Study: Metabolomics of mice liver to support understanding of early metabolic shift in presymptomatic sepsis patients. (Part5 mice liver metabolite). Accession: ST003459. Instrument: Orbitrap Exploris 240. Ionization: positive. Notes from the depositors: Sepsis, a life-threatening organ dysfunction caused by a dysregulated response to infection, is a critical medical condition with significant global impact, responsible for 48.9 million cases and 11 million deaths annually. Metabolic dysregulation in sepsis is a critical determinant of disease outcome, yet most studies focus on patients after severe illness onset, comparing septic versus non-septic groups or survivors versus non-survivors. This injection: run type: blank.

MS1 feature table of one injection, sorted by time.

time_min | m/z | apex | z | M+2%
12.12 | 70.065 | 8.7e4 | - | -
12.12 | 469.296 | 7.7e4 | - | -
12.12 | 89.071 | 6.2e4 | - | -
12.13 | 470.812 | 1.9e5 | - | -
12.13 | 483.816 | 1.6e5 | - | -
12.13 | 702.536 | 1.4e5 | - | -
12.13 | 573.359 | 6.9e4 | - | -
12.13 | 282.204 | 5.4e4 | - | -
12.14 | 510.400 | 3.0e5 | 1 | -
12.14 | 243.195 | 7.8e4 | - | -
12.14 | 172.170 | 6.3e4 | - | -
12.15 | 135.102 | 6.5e4 | - | -
12.15 | 538.539 | 6.1e4 | - | -
12.15 | 522.753 | 6.1e4 | - | -
12.17 | 158.118 | 5.8e4 | - | -
12.17 | 369.429 | 5.6e4 | - | -
12.18 | 477.301 | 7.9e4 | - | -
12.18 | 294.219 | 7.6e4 | - | -
12.18 | 131.070 | 7.5e4 | - | -
12.18 | 549.455 | 7.4e4 | - | -
12.19 | 658.510 | 2.1e5 | 1 | -
12.19 | 350.947 | 7.5e4 | - | -
12.19 | 422.311 | 6.7e4 | - | -
12.19 | 185.154 | 6.5e4 | - | -
12.19 | 440.268 | 6.0e4 | - | -
12.19 | 187.096 | 6.0e4 | - | -
12.20 | 466.374 | 2.3e5 | 1 | -
12.20 | 331.889 | 8.3e4 | - | -
12.20 | 730.531 | 7.9e4 | - | -
12.20 | 142.086 | 6.9e4 | - | -
12.20 | 103.050 | 6.8e4 | - | -
12.20 | 517.778 | 6.7e4 | - | -
12.20 | 230.183 | 6.6e4 | - | -
12.21 | 344.316 | 1.8e5 | - | -
12.21 | 136.990 | 7.1e4 | - | -
12.21 | 218.211 | 5.9e4 | - | -
12.21 | 246.178 | 5.5e4 | - | -
12.22 | 614.484 | 2.7e5 | 1 | -
12.22 | 332.860 | 1.0e5 | - | -
12.22 | 127.075 | 7.1e4 | - | -
12.23 | 592.541 | 1.4e5 | - | -
12.23 | 380.337 | 8.3e4 | - | -
12.23 | 125.032 | 7.6e4 | - | -
12.23 | 143.107 | 6.9e4 | - | -
12.24 | 337.272 | 1.1e5 | - | -
12.24 | 554.409 | 8.2e4 | - | -
12.24 | 535.335 | 7.4e4 | - | -
12.25 | 297.279 | 1.9e5 | - | -
12.25 | 193.970 | 6.1e4 | - | -
12.25 | 551.346 | 5.6e4 | - | -
12.26 | 518.813 | 8.3e4 | - | -
12.26 | 528.768 | 6.7e4 | - | -
12.28 | 343.296 | 6.2e4 | - | -
12.28 | 337.932 | 6.0e4 | - | -
12.28 | 511.327 | 5.7e4 | - | -
12.28 | 85.101 | 5.5e4 | - | -
12.29 | 570.458 | 2.7e5 | 1 | -
12.29 | 609.380 | 9.3e4 | - | -
12.29 | 469.296 | 7.4e4 | - | -
12.29 | 123.055 | 5.6e4 | - | -
12.29 | 244.227 | 5.4e4 | - | -
12.30 | 642.479 | 2.0e5 | 1 | -
12.30 | 244.191 | 8.4e4 | - | -
12.30 | 265.253 | 5.4e4 | - | -
12.30 | 177.112 | 5.1e4 | - | -
12.31 | 163.075 | 7.3e4 | - | -
12.31 | 496.421 | 6.4e4 | - | -
12.31 | 684.204 | 6.1e4 | - | -
12.31 | 97.101 | 6.1e4 | - | -
12.31 | 446.802 | 5.7e4 | - | -
12.31 | 393.297 | 5.2e4 | - | -
12.32 | 526.431 | 3.0e5 | 1 | -
12.32 | 287.149 | 7.9e4 | - | -
12.32 | 287.258 | 7.8e4 | - | -
12.32 | 237.185 | 7.6e4 | - | -
12.32 | 297.242 | 7.3e4 | - | -
12.32 | 619.528 | 7.2e4 | - | -
12.32 | 144.983 | 6.5e4 | - | -
12.32 | 174.962 | 6.0e4 | - | -
12.32 | 365.303 | 5.5e4 | - | -
12.32 | 200.165 | 5.5e4 | - | -
12.33 | 103.075 | 6.3e4 | - | -
12.33 | 184.133 | 6.2e4 | - | -
12.34 | 565.855 | 8.3e4 | - | -
12.34 | 193.970 | 7.1e4 | - | -
12.34 | 670.233 | 6.9e4 | - | -
12.34 | 556.442 | 6.3e4 | - | -
12.34 | 183.174 | 6.2e4 | - | -
12.34 | 481.891 | 5.4e4 | - | -
12.35 | 482.405 | 2.9e5 | 1 | -
12.35 | 422.348 | 1.2e5 | - | -
12.35 | 309.240 | 1.1e5 | - | -
12.35 | 70.073 | 6.8e4 | - | -
12.36 | 598.453 | 2.7e5 | 1 | -
12.36 | 177.956 | 6.1e4 | - | -
12.37 | 760.465 | 7.8e4 | - | -
12.37 | 361.222 | 7.3e4 | - | -
12.38 | 306.300 | 8.1e4 | - | -
12.38 | 601.375 | 7.6e4 | - | -
12.38 | 326.147 | 7.2e4 | - | -
